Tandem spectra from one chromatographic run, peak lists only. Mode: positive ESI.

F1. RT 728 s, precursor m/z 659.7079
115.081 (59), 133.089 (72), 388.246 (61), 395.255 (62), 417.266 (79), 424.274 (63)
438.290 (100), 446.287 (86), 447.297 (82), 453.297 (91), 467.309 (72), 475.307 (81)
482.318 (77), 504.335 (81), 525.354 (61), 540.352 (82), 656.190 (89), 656.437 (90)

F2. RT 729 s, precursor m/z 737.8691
117.095 (82), 175.137 (68), 186.127 (49), 233.177 (52), 380.250 (56), 389.253 (59)
409.271 (66), 438.289 (100), 447.295 (82), 467.311 (81), 496.329 (68), 505.336 (79)
525.353 (63), 554.377 (40), 563.377 (66), 583.398 (36), 621.419 (74), 679.460 (80)

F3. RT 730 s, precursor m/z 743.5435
117.096 (60), 175.137 (52), 380.249 (51), 389.254 (63), 409.269 (72), 438.290 (88)
447.294 (88), 467.310 (100), 467.813 (49), 496.331 (92), 496.832 (37), 505.336 (70)
525.352 (66), 554.373 (55), 563.376 (58), 621.419 (67), 679.459 (76), 737.504 (78)

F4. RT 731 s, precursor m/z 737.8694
108.090 (37), 117.095 (87), 175.136 (80), 186.127 (50), 233.178 (68), 380.249 (41)
389.252 (68), 409.269 (72), 438.291 (81), 447.294 (100), 467.312 (85), 496.333 (79)
505.335 (80), 525.353 (65), 554.372 (54), 563.377 (67), 621.418 (66), 679.460 (70)

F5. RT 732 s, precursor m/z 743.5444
117.095 (65), 175.136 (48), 380.249 (58), 389.253 (54), 409.270 (83), 438.291 (100)
438.792 (43), 447.294 (85), 467.311 (100), 496.332 (78), 505.337 (70), 525.354 (66)
525.854 (43), 554.374 (57), 563.378 (58), 621.419 (56), 679.460 (82), 737.503 (80)

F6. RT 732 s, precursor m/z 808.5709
117.095 (98), 157.126 (88), 175.138 (100), 380.249 (64), 409.270 (70), 417.265 (86)
438.292 (73), 446.288 (80), 467.312 (93), 475.307 (85), 504.327 (93), 505.334 (72)
533.350 (83), 562.372 (70), 621.416 (67), 679.463 (65), 737.504 (81), 759.522 (69)

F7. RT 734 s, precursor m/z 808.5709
99.086 (86), 117.095 (85), 175.136 (84), 409.269 (65), 417.268 (80), 438.291 (76)
446.289 (97), 467.310 (91), 475.309 (74), 496.335 (69), 504.325 (100), 525.355 (65)
533.353 (91), 562.372 (88), 563.376 (74), 679.462 (69), 759.857 (69), 760.193 (68)

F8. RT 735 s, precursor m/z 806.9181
117.095 (100), 157.125 (48), 175.136 (40), 186.125 (31), 226.955 (35), 233.177 (56)
417.774 (30), 446.288 (30), 447.294 (38), 475.310 (32), 504.328 (38), 505.336 (33)
533.353 (31), 563.381 (32), 621.418 (31), 637.407 (28), 679.462 (33), 753.505 (24)

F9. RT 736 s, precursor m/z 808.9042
87.050 (65), 99.086 (78), 117.096 (100), 157.126 (55), 175.137 (100), 226.952 (51)
233.176 (58), 389.256 (45), 438.288 (44), 446.285 (55), 467.312 (43), 467.816 (53)
504.333 (51), 563.379 (48), 591.392 (65), 679.466 (53), 737.495 (49), 795.552 (51)

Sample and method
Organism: Mus musculus
MS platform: impact
Infection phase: post
Method: LC-MS C18 positive ESI, maXis Impact
Extract: 50% methanol
Latitude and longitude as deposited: 32.84 N, 117.26 W
Material: feces
Time: day 7 post-infection
Treatment: uninfected control
Health: healthy
Accession: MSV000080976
